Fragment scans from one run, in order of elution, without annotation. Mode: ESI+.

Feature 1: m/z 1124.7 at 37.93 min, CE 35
peak 864.5 0.040,
peak 994.5 0.037,
peak 995.6 0.094,
peak 1037.8 0.038,
peak 1038.6 0.063,
peak 1065.6 0.347,
peak 1066.6 1.000,
peak 1067.6 0.061,
peak 1105.7 0.091,
peak 1106.6 0.246

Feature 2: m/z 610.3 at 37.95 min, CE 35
peak 195.1 0.148,
peak 236.2 0.082,
peak 365.2 0.132,
peak 368.1 0.100,
peak 397.2 0.981,
peak 398.3 0.238,
peak 436.1 0.122,
peak 448.2 1.000,
peak 449.2 0.242,
peak 577.2 0.238

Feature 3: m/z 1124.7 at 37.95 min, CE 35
peak 864.5 0.032,
peak 994.6 0.056,
peak 995.6 0.088,
peak 1038.6 0.058,
peak 1065.5 0.561,
peak 1066.6 1.000,
peak 1067.6 0.056,
peak 1096.5 0.038,
peak 1105.6 0.126,
peak 1106.6 0.276

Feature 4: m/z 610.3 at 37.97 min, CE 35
peak 195.1 0.179,
peak 236.2 0.100,
peak 365.2 0.159,
peak 368.2 0.115,
peak 397.2 1.000,
peak 398.3 0.249,
peak 436.1 0.145,
peak 448.1 0.963,
peak 449.2 0.238,
peak 577.2 0.231

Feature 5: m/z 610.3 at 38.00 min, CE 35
peak 195.1 0.173,
peak 236.2 0.093,
peak 365.2 0.138,
peak 368.2 0.113,
peak 397.2 0.960,
peak 398.3 0.203,
peak 436.1 0.125,
peak 448.2 1.000,
peak 449.2 0.214,
peak 577.2 0.233

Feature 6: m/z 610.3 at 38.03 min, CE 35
peak 195.1 0.148,
peak 236.2 0.099,
peak 365.2 0.132,
peak 368.1 0.101,
peak 397.2 0.982,
peak 398.3 0.201,
peak 436.1 0.125,
peak 448.2 1.000,
peak 449.3 0.204,
peak 577.2 0.220

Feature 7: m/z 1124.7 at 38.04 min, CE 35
peak 863.4 0.038,
peak 994.5 0.075,
peak 995.5 0.088,
peak 1037.6 0.044,
peak 1038.6 0.063,
peak 1065.5 0.824,
peak 1066.6 1.000,
peak 1067.6 0.052,
peak 1105.6 0.198,
peak 1106.6 0.257

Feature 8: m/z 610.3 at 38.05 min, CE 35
peak 195.1 0.197,
peak 236.2 0.101,
peak 365.2 0.143,
peak 368.1 0.115,
peak 397.2 0.990,
peak 398.2 0.235,
peak 436.1 0.123,
peak 448.2 1.000,
peak 449.2 0.238,
peak 577.2 0.253

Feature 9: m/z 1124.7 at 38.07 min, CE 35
peak 863.4 0.039,
peak 994.5 0.092,
peak 995.6 0.078,
peak 1037.7 0.048,
peak 1038.6 0.062,
peak 1065.6 0.888,
peak 1066.6 1.000,
peak 1067.6 0.060,
peak 1105.6 0.210,
peak 1106.6 0.254

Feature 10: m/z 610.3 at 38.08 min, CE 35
peak 195.1 0.178,
peak 236.2 0.106,
peak 365.2 0.132,
peak 397.2 1.000,
peak 398.2 0.250,
peak 436.1 0.142,
peak 448.2 0.992,
peak 449.2 0.217,
peak 577.2 0.241,
peak 578.3 0.093

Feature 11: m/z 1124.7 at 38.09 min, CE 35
peak 863.5 0.032,
peak 994.6 0.054,
peak 995.6 0.085,
peak 1038.6 0.062,
peak 1065.6 0.547,
peak 1066.6 1.000,
peak 1067.7 0.049,
peak 1096.6 0.043,
peak 1105.6 0.121,
peak 1106.6 0.262

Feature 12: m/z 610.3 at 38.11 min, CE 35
peak 195.2 0.189,
peak 365.2 0.145,
peak 368.2 0.116,
peak 397.2 0.971,
peak 398.2 0.211,
peak 436.2 0.122,
peak 448.2 1.000,
peak 449.2 0.250,
peak 577.2 0.252,
peak 578.3 0.105

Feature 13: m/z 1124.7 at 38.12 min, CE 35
peak 864.4 0.026,
peak 994.5 0.044,
peak 995.5 0.078,
peak 1038.6 0.057,
peak 1065.6 0.387,
peak 1066.5 1.000,
peak 1067.7 0.054,
peak 1096.7 0.033,
peak 1105.6 0.087,
peak 1106.6 0.247

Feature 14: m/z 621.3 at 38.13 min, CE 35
peak 487.3 0.025,
peak 529.2 0.022,
peak 533.2 0.067,
peak 561.3 1.000,
peak 562.2 0.081,
peak 589.2 0.075,
peak 593.3 0.279,
peak 594.3 0.024

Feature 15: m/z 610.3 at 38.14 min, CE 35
peak 195.2 0.172,
peak 236.2 0.095,
peak 365.2 0.131,
peak 368.2 0.110,
peak 397.2 0.981,
peak 398.2 0.225,
peak 436.1 0.137,
peak 448.2 1.000,
peak 449.2 0.224,
peak 577.2 0.259

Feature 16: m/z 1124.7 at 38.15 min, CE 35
peak 864.5 0.046,
peak 994.6 0.071,
peak 995.5 0.077,
peak 1037.5 0.042,
peak 1038.6 0.068,
peak 1065.5 0.859,
peak 1066.6 1.000,
peak 1067.6 0.054,
peak 1105.6 0.199,
peak 1106.6 0.262

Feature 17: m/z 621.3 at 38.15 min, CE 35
peak 487.3 0.028,
peak 529.2 0.020,
peak 533.3 0.065,
peak 561.3 1.000,
peak 562.3 0.070,
peak 589.2 0.094,
peak 593.3 0.295,
peak 594.3 0.025

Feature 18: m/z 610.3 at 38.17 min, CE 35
peak 195.1 0.159,
peak 236.3 0.095,
peak 365.2 0.126,
peak 368.1 0.101,
peak 397.2 0.977,
peak 398.2 0.230,
peak 436.1 0.142,
peak 448.2 1.000,
peak 449.3 0.248,
peak 577.3 0.241

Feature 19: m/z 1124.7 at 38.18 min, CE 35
peak 864.4 0.033,
peak 994.6 0.049,
peak 995.6 0.085,
peak 1038.6 0.059,
peak 1065.6 0.446,
peak 1066.6 1.000,
peak 1067.6 0.049,
peak 1096.5 0.035,
peak 1105.6 0.103,
peak 1106.6 0.240

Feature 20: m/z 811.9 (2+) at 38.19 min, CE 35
peak 666.5 0.302,
peak 680.2 0.591,
peak 681.0 0.407,
peak 722.8 0.158,
peak 736.8 1.000,
peak 737.5 0.534,
peak 788.3 0.148,
peak 1165.6 0.257,
peak 1166.5 0.126,
peak 1222.5 0.133

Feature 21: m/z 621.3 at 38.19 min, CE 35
peak 529.2 0.023,
peak 533.2 0.058,
peak 561.2 1.000,
peak 562.2 0.076,
peak 589.2 0.078,
peak 593.3 0.276,
peak 594.3 0.024

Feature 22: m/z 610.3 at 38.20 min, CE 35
peak 195.1 0.167,
peak 236.2 0.093,
peak 365.2 0.155,
peak 368.2 0.106,
peak 397.2 1.000,
peak 398.2 0.223,
peak 436.3 0.109,
peak 448.1 0.970,
peak 449.2 0.205,
peak 577.2 0.218

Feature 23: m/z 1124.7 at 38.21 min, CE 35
peak 994.6 0.060,
peak 995.5 0.070,
peak 1037.6 0.029,
peak 1038.6 0.061,
peak 1065.5 0.520,
peak 1066.5 1.000,
peak 1067.6 0.050,
peak 1096.6 0.032,
peak 1105.5 0.121,
peak 1106.6 0.245

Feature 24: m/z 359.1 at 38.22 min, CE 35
peak 344.1 1.000,
peak 345.0 0.068

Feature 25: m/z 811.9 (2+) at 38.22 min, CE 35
peak 666.2 0.211,
peak 680.4 0.906,
peak 722.7 0.198,
peak 723.4 0.130,
peak 736.7 1.000,
peak 737.5 0.552,
peak 788.5 0.218,
peak 1164.5 0.115,
peak 1165.5 0.246,
peak 1222.5 0.120

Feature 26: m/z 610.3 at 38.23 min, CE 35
peak 195.2 0.177,
peak 365.2 0.139,
peak 368.2 0.115,
peak 397.2 0.932,
peak 398.2 0.208,
peak 436.1 0.147,
peak 448.2 1.000,
peak 449.2 0.228,
peak 577.2 0.240,
peak 578.2 0.089

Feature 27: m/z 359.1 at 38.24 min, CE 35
peak 344.0 1.000,
peak 345.1 0.058

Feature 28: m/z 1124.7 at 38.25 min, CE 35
peak 864.5 0.033,
peak 994.5 0.065,
peak 995.6 0.093,
peak 1037.6 0.048,
peak 1038.6 0.052,
peak 1065.6 0.689,
peak 1066.5 1.000,
peak 1067.7 0.045,
peak 1105.6 0.157,
peak 1106.6 0.270

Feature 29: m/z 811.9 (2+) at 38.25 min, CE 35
peak 666.2 0.271,
peak 666.9 0.169,
peak 680.2 0.751,
peak 680.9 0.597,
peak 723.1 0.260,
peak 736.7 0.909,
peak 737.4 1.000,
peak 788.3 0.181,
peak 1165.5 0.306,
peak 1166.5 0.197

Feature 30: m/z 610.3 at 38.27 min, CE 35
peak 195.2 0.173,
peak 236.1 0.090,
peak 365.2 0.144,
peak 368.2 0.122,
peak 397.3 0.999,
peak 398.2 0.205,
peak 436.1 0.146,
peak 448.2 1.000,
peak 449.1 0.240,
peak 577.2 0.230

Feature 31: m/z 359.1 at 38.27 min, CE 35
peak 344.1 1.000,
peak 345.2 0.055

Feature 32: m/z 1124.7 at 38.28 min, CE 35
peak 863.5 0.038,
peak 994.6 0.073,
peak 995.6 0.076,
peak 1037.6 0.038,
peak 1038.6 0.070,
peak 1065.5 0.701,
peak 1066.6 1.000,
peak 1067.6 0.054,
peak 1105.6 0.161,
peak 1106.6 0.257

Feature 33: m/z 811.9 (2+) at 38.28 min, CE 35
peak 666.2 0.217,
peak 667.0 0.159,
peak 680.2 0.683,
peak 681.0 0.479,
peak 723.0 0.312,
peak 736.7 1.000,
peak 737.5 0.713,
peak 788.9 0.142,
peak 1165.5 0.270,
peak 1222.5 0.146

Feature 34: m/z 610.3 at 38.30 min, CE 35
peak 195.1 0.174,
peak 236.2 0.102,
peak 365.2 0.138,
peak 368.1 0.109,
peak 397.2 0.907,
peak 398.2 0.228,
peak 436.1 0.129,
peak 448.2 1.000,
peak 449.3 0.196,
peak 577.2 0.251

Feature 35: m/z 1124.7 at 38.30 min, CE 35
peak 863.5 0.039,
peak 994.6 0.092,
peak 995.6 0.076,
peak 1037.5 0.052,
peak 1038.5 0.059,
peak 1065.6 1.000,
peak 1066.6 0.918,
peak 1067.5 0.047,
peak 1105.6 0.217,
peak 1106.6 0.242

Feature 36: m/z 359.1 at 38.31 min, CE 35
peak 344.0 1.000,
peak 345.1 0.067

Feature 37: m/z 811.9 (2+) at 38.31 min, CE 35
peak 666.2 0.219,
peak 680.3 0.721,
peak 681.0 0.287,
peak 722.8 0.170,
peak 736.7 1.000,
peak 737.4 0.537,
peak 788.5 0.209,
peak 793.7 0.124,
peak 1165.5 0.243,
peak 1222.5 0.146

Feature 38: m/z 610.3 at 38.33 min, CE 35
peak 195.1 0.185,
peak 236.2 0.090,
peak 365.2 0.147,
peak 368.1 0.104,
peak 397.2 0.984,
peak 398.2 0.239,
peak 436.1 0.118,
peak 448.2 1.000,
peak 449.2 0.259,
peak 577.3 0.234

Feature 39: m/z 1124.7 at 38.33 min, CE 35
peak 863.3 0.045,
peak 994.6 0.082,
peak 995.6 0.074,
peak 1037.6 0.053,
peak 1038.6 0.056,
peak 1065.6 1.000,
peak 1066.6 0.924,
peak 1067.6 0.043,
peak 1105.6 0.240,
peak 1106.6 0.252

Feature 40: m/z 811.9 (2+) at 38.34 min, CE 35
peak 666.2 0.282,
peak 680.2 0.731,
peak 681.0 0.430,
peak 722.8 0.179,
peak 723.4 0.149,
peak 736.8 1.000,
peak 737.4 0.725,
peak 788.5 0.264,
peak 1165.5 0.302,
peak 1166.5 0.153

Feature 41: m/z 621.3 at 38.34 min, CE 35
peak 487.2 0.026,
peak 533.3 0.068,
peak 561.3 1.000,
peak 562.3 0.082,
peak 589.3 0.079,
peak 593.2 0.288,
peak 594.2 0.022

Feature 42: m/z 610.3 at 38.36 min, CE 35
peak 195.2 0.176,
peak 236.2 0.096,
peak 365.2 0.137,
peak 368.2 0.113,
peak 397.2 0.948,
peak 398.2 0.233,
peak 436.1 0.132,
peak 448.2 1.000,
peak 449.2 0.230,
peak 577.2 0.227

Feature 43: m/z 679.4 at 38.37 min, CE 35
peak 269.3 0.448,
peak 379.2 0.867,
peak 396.4 0.701,
peak 464.1 0.432,
peak 597.8 1.000,
peak 618.9 0.413,
peak 628.9 0.482,
peak 643.6 0.520,
peak 652.7 0.420,
peak 665.5 0.958

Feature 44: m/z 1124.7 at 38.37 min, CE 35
peak 994.5 0.081,
peak 995.6 0.072,
peak 1037.5 0.038,
peak 1038.6 0.068,
peak 1065.6 0.718,
peak 1066.5 1.000,
peak 1067.6 0.043,
peak 1096.7 0.046,
peak 1105.6 0.177,
peak 1106.6 0.258

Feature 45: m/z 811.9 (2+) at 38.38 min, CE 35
peak 666.3 0.251,
peak 667.1 0.132,
peak 680.2 0.714,
peak 681.0 0.404,
peak 723.1 0.203,
peak 736.7 1.000,
peak 737.5 0.692,
peak 788.5 0.229,
peak 1165.5 0.270,
peak 1166.5 0.128

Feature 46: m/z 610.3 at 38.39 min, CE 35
peak 195.1 0.171,
peak 236.2 0.099,
peak 365.2 0.124,
peak 368.1 0.116,
peak 397.2 0.994,
peak 398.2 0.240,
peak 436.2 0.108,
peak 448.2 1.000,
peak 449.2 0.240,
peak 577.2 0.214

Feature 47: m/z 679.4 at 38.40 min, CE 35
peak 396.1 0.319,
peak 489.3 0.180,
peak 503.9 0.428,
peak 561.4 0.141,
peak 634.4 1.000,
peak 635.5 0.130,
peak 651.5 0.368,
peak 652.2 0.132,
peak 662.1 0.180,
peak 665.7 0.369

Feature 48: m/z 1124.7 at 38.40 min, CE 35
peak 863.4 0.039,
peak 864.5 0.043,
peak 994.5 0.070,
peak 995.5 0.083,
peak 1038.6 0.067,
peak 1065.5 0.686,
peak 1066.5 1.000,
peak 1067.5 0.047,
peak 1105.6 0.147,
peak 1106.6 0.275

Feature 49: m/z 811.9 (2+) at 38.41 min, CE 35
peak 666.2 0.219,
peak 667.0 0.171,
peak 680.2 0.707,
peak 681.0 0.486,
peak 722.8 0.183,
peak 736.7 1.000,
peak 737.5 0.758,
peak 788.5 0.216,
peak 1165.6 0.264,
peak 1166.5 0.163

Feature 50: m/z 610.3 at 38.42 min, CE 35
peak 195.1 0.188,
peak 236.2 0.102,
peak 365.3 0.141,
peak 368.2 0.106,
peak 397.3 1.000,
peak 398.3 0.245,
peak 436.1 0.139,
peak 448.2 0.993,
peak 449.2 0.228,
peak 577.2 0.232

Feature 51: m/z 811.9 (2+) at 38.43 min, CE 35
peak 666.3 0.184,
peak 667.0 0.141,
peak 680.2 0.693,
peak 680.9 0.356,
peak 723.0 0.253,
peak 736.7 1.000,
peak 737.4 0.644,
peak 788.5 0.196,
peak 1165.5 0.247,
peak 1166.5 0.130

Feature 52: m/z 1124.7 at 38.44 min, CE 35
peak 863.4 0.047,
peak 994.5 0.090,
peak 995.6 0.100,
peak 1037.6 0.057,
peak 1038.6 0.062,
peak 1065.6 0.994,
peak 1066.6 1.000,
peak 1067.6 0.048,
peak 1105.6 0.240,
peak 1106.6 0.277

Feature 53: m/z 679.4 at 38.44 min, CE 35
peak 379.4 0.804,
peak 432.2 0.662,
peak 459.6 0.862,
peak 593.3 0.499,
peak 619.3 0.512,
peak 634.3 0.467,
peak 635.3 0.860,
peak 652.7 0.793,
peak 663.1 1.000,
peak 666.0 0.756

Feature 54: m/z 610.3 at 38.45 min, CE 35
peak 195.1 0.162,
peak 236.1 0.093,
peak 365.2 0.141,
peak 368.2 0.113,
peak 397.2 1.000,
peak 398.3 0.213,
peak 436.1 0.131,
peak 448.1 0.969,
peak 449.2 0.232,
peak 577.2 0.235

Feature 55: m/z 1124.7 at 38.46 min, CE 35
peak 864.5 0.029,
peak 994.5 0.050,
peak 995.6 0.076,
peak 1038.6 0.060,
peak 1065.6 0.506,
peak 1066.5 1.000,
peak 1067.7 0.048,
peak 1096.5 0.031,
peak 1105.6 0.102,
peak 1106.6 0.252

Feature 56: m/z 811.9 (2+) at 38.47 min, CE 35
peak 666.3 0.201,
peak 680.2 0.531,
peak 681.0 0.195,
peak 723.1 0.148,
peak 736.4 0.173,
peak 737.2 1.000,
peak 788.5 0.175,
peak 794.1 0.103,
peak 1165.5 0.203,
peak 1222.5 0.102

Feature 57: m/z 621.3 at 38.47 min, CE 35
peak 487.2 0.023,
peak 529.2 0.022,
peak 533.3 0.060,
peak 561.2 1.000,
peak 562.2 0.080,
peak 589.1 0.092,
peak 593.3 0.291,
peak 594.2 0.030

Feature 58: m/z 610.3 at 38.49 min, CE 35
peak 195.1 0.168,
peak 236.2 0.099,
peak 365.2 0.139,
peak 368.2 0.123,
peak 397.2 1.000,
peak 398.2 0.239,
peak 436.1 0.123,
peak 448.2 0.992,
peak 449.2 0.198,
peak 577.2 0.228

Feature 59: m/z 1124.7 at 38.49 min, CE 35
peak 994.6 0.073,
peak 995.6 0.088,
peak 1037.6 0.056,
peak 1038.5 0.060,
peak 1065.6 0.946,
peak 1066.6 1.000,
peak 1067.7 0.045,
peak 1095.6 0.040,
peak 1105.6 0.236,
peak 1106.6 0.256

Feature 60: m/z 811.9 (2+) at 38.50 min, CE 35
peak 666.4 0.292,
peak 680.3 0.724,
peak 681.0 0.271,
peak 722.7 0.142,
peak 736.8 1.000,
peak 737.5 0.444,
peak 788.5 0.194,
peak 1165.5 0.254,
peak 1166.5 0.122,
peak 1222.5 0.122

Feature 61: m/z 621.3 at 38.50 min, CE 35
peak 487.2 0.024,
peak 529.1 0.023,
peak 533.3 0.061,
peak 561.2 1.000,
peak 562.3 0.083,
peak 589.2 0.086,
peak 593.2 0.288,
peak 594.3 0.025

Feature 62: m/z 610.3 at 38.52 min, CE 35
peak 195.1 0.177,
peak 236.1 0.096,
peak 365.2 0.134,
peak 368.2 0.110,
peak 397.2 0.967,
peak 398.3 0.220,
peak 436.1 0.133,
peak 448.2 1.000,
peak 449.2 0.208,
peak 577.3 0.236

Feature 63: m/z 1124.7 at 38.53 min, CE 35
peak 864.4 0.032,
peak 994.5 0.044,
peak 995.5 0.082,
peak 1038.6 0.060,
peak 1065.6 0.461,
peak 1066.6 1.000,
peak 1067.6 0.059,
peak 1096.5 0.029,
peak 1105.6 0.103,
peak 1106.5 0.270

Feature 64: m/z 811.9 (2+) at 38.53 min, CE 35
peak 666.2 0.172,
peak 680.3 0.586,
peak 681.0 0.232,
peak 722.8 0.132,
peak 736.4 0.177,
peak 737.1 1.000,
peak 788.3 0.135,
peak 1165.5 0.202,
peak 1166.5 0.097,
peak 1222.5 0.108

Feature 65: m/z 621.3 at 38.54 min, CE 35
peak 487.2 0.022,
peak 533.3 0.065,
peak 561.2 1.000,
peak 562.3 0.077,
peak 589.2 0.095,
peak 593.3 0.300,
peak 594.3 0.026

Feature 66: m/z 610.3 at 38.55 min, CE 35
peak 195.1 0.175,
peak 236.2 0.092,
peak 365.2 0.138,
peak 368.2 0.107,
peak 397.2 0.962,
peak 398.2 0.224,
peak 436.2 0.098,
peak 448.2 1.000,
peak 449.2 0.191,
peak 577.2 0.197

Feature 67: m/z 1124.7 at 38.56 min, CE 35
peak 864.5 0.037,
peak 994.5 0.073,
peak 995.6 0.084,
peak 1037.6 0.045,
peak 1038.6 0.064,
peak 1065.6 0.856,
peak 1066.6 1.000,
peak 1096.7 0.040,
peak 1105.5 0.189,
peak 1106.6 0.278

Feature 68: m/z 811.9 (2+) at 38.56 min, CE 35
peak 666.2 0.232,
peak 680.2 0.695,
peak 680.9 0.339,
peak 722.8 0.186,
peak 736.8 1.000,
peak 737.5 0.564,
peak 788.3 0.135,
peak 1164.5 0.121,
peak 1165.5 0.262,
peak 1222.6 0.119

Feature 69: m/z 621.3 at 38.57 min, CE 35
peak 487.2 0.021,
peak 533.2 0.066,
peak 561.3 1.000,
peak 562.2 0.083,
peak 588.7 0.021,
peak 589.3 0.075,
peak 593.3 0.282,
peak 594.3 0.020

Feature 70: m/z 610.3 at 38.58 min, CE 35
peak 195.1 0.175,
peak 365.2 0.154,
peak 368.1 0.118,
peak 397.2 0.989,
peak 398.3 0.249,
peak 436.1 0.146,
peak 448.1 1.000,
peak 449.2 0.239,
peak 577.2 0.226,
peak 578.2 0.091

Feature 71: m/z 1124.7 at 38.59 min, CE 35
peak 863.5 0.040,
peak 994.5 0.070,
peak 995.5 0.073,
peak 1037.6 0.047,
peak 1038.5 0.060,
peak 1065.6 0.827,
peak 1066.6 1.000,
peak 1067.6 0.052,
peak 1105.6 0.170,
peak 1106.6 0.256

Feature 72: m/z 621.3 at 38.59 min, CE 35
peak 487.3 0.021,
peak 529.1 0.024,
peak 533.3 0.066,
peak 561.2 1.000,
peak 562.3 0.073,
peak 589.2 0.100,
peak 593.2 0.302,
peak 594.3 0.022

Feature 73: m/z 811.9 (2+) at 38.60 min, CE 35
peak 666.2 0.203,
peak 667.0 0.159,
peak 680.2 0.718,
peak 681.0 0.330,
peak 722.8 0.174,
peak 736.7 1.000,
peak 737.4 0.563,
peak 788.5 0.270,
peak 1165.5 0.231,
peak 1166.5 0.122

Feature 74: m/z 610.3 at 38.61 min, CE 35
peak 195.1 0.157,
peak 236.2 0.087,
peak 365.2 0.144,
peak 368.2 0.122,
peak 397.2 0.992,
peak 398.2 0.233,
peak 436.1 0.126,
peak 448.2 1.000,
peak 449.2 0.235,
peak 577.2 0.211

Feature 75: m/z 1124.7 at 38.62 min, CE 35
peak 864.6 0.031,
peak 994.7 0.052,
peak 995.5 0.077,
peak 1038.6 0.061,
peak 1065.5 0.438,
peak 1066.5 1.000,
peak 1067.6 0.064,
peak 1096.5 0.034,
peak 1105.6 0.091,
peak 1106.5 0.264

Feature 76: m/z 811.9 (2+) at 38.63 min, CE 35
peak 666.5 0.156,
peak 680.2 0.429,
peak 680.9 0.261,
peak 723.1 0.165,
peak 737.0 1.000,
peak 737.9 0.086,
peak 788.5 0.162,
peak 1165.5 0.179,
peak 1166.5 0.085,
peak 1222.5 0.092

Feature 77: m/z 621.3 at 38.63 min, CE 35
peak 487.3 0.024,
peak 529.2 0.021,
peak 533.2 0.065,
peak 561.2 1.000,
peak 562.3 0.084,
peak 589.1 0.093,
peak 593.3 0.305,
peak 594.3 0.022

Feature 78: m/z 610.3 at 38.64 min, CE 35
peak 195.1 0.184,
peak 365.2 0.158,
peak 368.2 0.104,
peak 397.2 0.992,
peak 398.2 0.221,
peak 436.1 0.145,
peak 448.2 1.000,
peak 449.2 0.209,
peak 577.2 0.216,
peak 578.3 0.101

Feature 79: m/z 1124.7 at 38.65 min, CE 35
peak 864.5 0.030,
peak 994.5 0.050,
peak 995.6 0.085,
peak 1037.5 0.028,
peak 1038.6 0.058,
peak 1065.5 0.529,
peak 1066.6 1.000,
peak 1067.5 0.059,
peak 1105.6 0.105,
peak 1106.6 0.257

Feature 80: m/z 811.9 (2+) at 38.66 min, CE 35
peak 666.5 0.198,
peak 680.4 0.837,
peak 723.0 0.245,
peak 736.8 1.000,
peak 737.5 0.510,
peak 788.5 0.231,
peak 1164.5 0.114,
peak 1165.5 0.239,
peak 1166.5 0.119,
peak 1222.5 0.128

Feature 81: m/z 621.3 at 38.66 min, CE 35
peak 487.3 0.023,
peak 529.2 0.027,
peak 533.2 0.072,
peak 561.3 1.000,
peak 562.3 0.070,
peak 589.2 0.089,
peak 593.3 0.269,
peak 594.3 0.024

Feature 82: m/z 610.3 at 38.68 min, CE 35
peak 195.1 0.198,
peak 236.3 0.095,
peak 365.2 0.150,
peak 368.2 0.117,
peak 397.2 0.969,
peak 398.2 0.252,
peak 436.1 0.123,
peak 448.1 1.000,
peak 449.2 0.269,
peak 577.2 0.233

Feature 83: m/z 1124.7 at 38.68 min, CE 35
peak 994.6 0.057,
peak 995.6 0.085,
peak 1037.6 0.033,
peak 1038.6 0.055,
peak 1065.6 0.582,
peak 1066.6 1.000,
peak 1067.6 0.061,
peak 1096.6 0.031,
peak 1105.6 0.130,
peak 1106.6 0.271

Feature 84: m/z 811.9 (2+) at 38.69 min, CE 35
peak 666.4 0.352,
peak 680.2 0.718,
peak 681.0 0.483,
peak 722.8 0.193,
peak 736.8 1.000,
peak 737.4 0.737,
peak 788.3 0.160,
peak 1164.6 0.145,
peak 1165.5 0.252,
peak 1166.6 0.167

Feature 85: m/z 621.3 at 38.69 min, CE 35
peak 487.3 0.023,
peak 529.2 0.023,
peak 533.2 0.067,
peak 561.2 1.000,
peak 562.2 0.072,
peak 589.2 0.095,
peak 593.3 0.292,
peak 594.3 0.021

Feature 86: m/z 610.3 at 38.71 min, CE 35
peak 195.1 0.169,
peak 236.1 0.093,
peak 365.2 0.124,
peak 368.1 0.108,
peak 397.2 1.000,
peak 398.3 0.225,
peak 436.1 0.121,
peak 448.2 0.988,
peak 449.3 0.232,
peak 577.2 0.214

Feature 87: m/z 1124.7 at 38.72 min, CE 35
peak 864.5 0.039,
peak 994.5 0.049,
peak 995.6 0.084,
peak 1038.6 0.053,
peak 1065.6 0.613,
peak 1066.5 1.000,
peak 1067.5 0.051,
peak 1096.6 0.038,
peak 1105.6 0.130,
peak 1106.6 0.287

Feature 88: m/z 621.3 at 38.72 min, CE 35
peak 487.2 0.024,
peak 533.3 0.073,
peak 561.2 1.000,
peak 562.3 0.079,
peak 589.2 0.088,
peak 593.3 0.296,
peak 594.3 0.025

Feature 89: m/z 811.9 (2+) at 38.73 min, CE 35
peak 666.1 0.245,
peak 680.2 0.712,
peak 681.0 0.381,
peak 722.8 0.213,
peak 736.7 1.000,
peak 737.5 0.676,
peak 788.5 0.207,
peak 793.9 0.140,
peak 1165.6 0.258,
peak 1222.5 0.158

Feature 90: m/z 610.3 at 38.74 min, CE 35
peak 195.1 0.190,
peak 236.2 0.111,
peak 365.2 0.128,
peak 368.1 0.118,
peak 397.2 1.000,
peak 398.2 0.226,
peak 436.1 0.138,
peak 448.2 1.000,
peak 449.2 0.253,
peak 577.2 0.241

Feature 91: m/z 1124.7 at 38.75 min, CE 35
peak 864.4 0.036,
peak 994.5 0.071,
peak 995.6 0.094,
peak 1037.7 0.040,
peak 1038.6 0.051,
peak 1065.6 0.711,
peak 1066.6 1.000,
peak 1067.7 0.050,
peak 1105.6 0.147,
peak 1106.6 0.269

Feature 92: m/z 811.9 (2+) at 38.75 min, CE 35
peak 666.1 0.192,
peak 680.2 0.606,
peak 681.0 0.378,
peak 723.1 0.262,
peak 736.7 1.000,
peak 737.4 0.549,
peak 788.3 0.143,
peak 1165.5 0.242,
peak 1166.5 0.111,
peak 1222.5 0.147

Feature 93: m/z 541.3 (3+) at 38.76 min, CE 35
peak 491.5 0.145,
peak 498.1 0.059,
peak 509.8 0.102,
peak 525.3 0.039,
peak 526.1 0.053,
peak 582.9 0.026,
peak 680.2 0.098,
peak 680.8 0.035,
peak 736.7 1.000,
peak 737.3 0.315

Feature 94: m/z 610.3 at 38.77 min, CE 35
peak 195.1 0.148,
peak 236.2 0.085,
peak 365.2 0.135,
peak 368.2 0.103,
peak 397.3 0.940,
peak 398.3 0.195,
peak 436.1 0.133,
peak 448.2 1.000,
peak 449.2 0.197,
peak 577.2 0.228

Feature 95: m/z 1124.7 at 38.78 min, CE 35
peak 863.5 0.029,
peak 994.5 0.050,
peak 995.5 0.091,
peak 1038.6 0.060,
peak 1065.5 0.521,
peak 1066.5 1.000,
peak 1067.6 0.050,
peak 1096.5 0.031,
peak 1105.5 0.131,
peak 1106.6 0.266

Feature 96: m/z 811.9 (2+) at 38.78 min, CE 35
peak 666.2 0.199,
peak 680.2 0.602,
peak 681.0 0.348,
peak 722.8 0.167,
peak 736.4 0.257,
peak 737.1 1.000,
peak 737.9 0.115,
peak 789.0 0.150,
peak 1164.6 0.127,
peak 1165.5 0.220

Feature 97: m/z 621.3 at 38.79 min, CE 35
peak 487.3 0.024,
peak 529.2 0.023,
peak 533.3 0.068,
peak 561.2 1.000,
peak 562.2 0.095,
peak 589.2 0.078,
peak 593.3 0.262,
peak 594.4 0.023

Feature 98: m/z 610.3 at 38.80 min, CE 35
peak 195.1 0.176,
peak 365.2 0.134,
peak 368.1 0.105,
peak 397.3 1.000,
peak 398.3 0.252,
peak 436.2 0.120,
peak 448.2 0.946,
peak 449.2 0.254,
peak 577.2 0.236,
peak 578.2 0.102

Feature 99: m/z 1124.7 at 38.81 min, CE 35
peak 864.4 0.042,
peak 994.6 0.062,
peak 995.6 0.075,
peak 1038.6 0.061,
peak 1065.5 0.696,
peak 1066.6 1.000,
peak 1067.5 0.067,
peak 1096.6 0.040,
peak 1105.6 0.165,
peak 1106.5 0.265

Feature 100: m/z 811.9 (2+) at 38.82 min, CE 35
peak 666.2 0.226,
peak 667.0 0.156,
peak 680.2 0.810,
peak 681.0 0.444,
peak 723.0 0.336,
peak 736.7 1.000,
peak 737.5 0.717,
peak 788.5 0.265,
peak 1164.5 0.155,
peak 1165.5 0.299

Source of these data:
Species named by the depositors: Spinacia oleracea
Instrument: LTQ-FT (Thermo Fisher Scientific)
Sample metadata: organism: Spinacia oleracea; tissue: leaf; cultivar: Kanaji; treatment: UV cut film
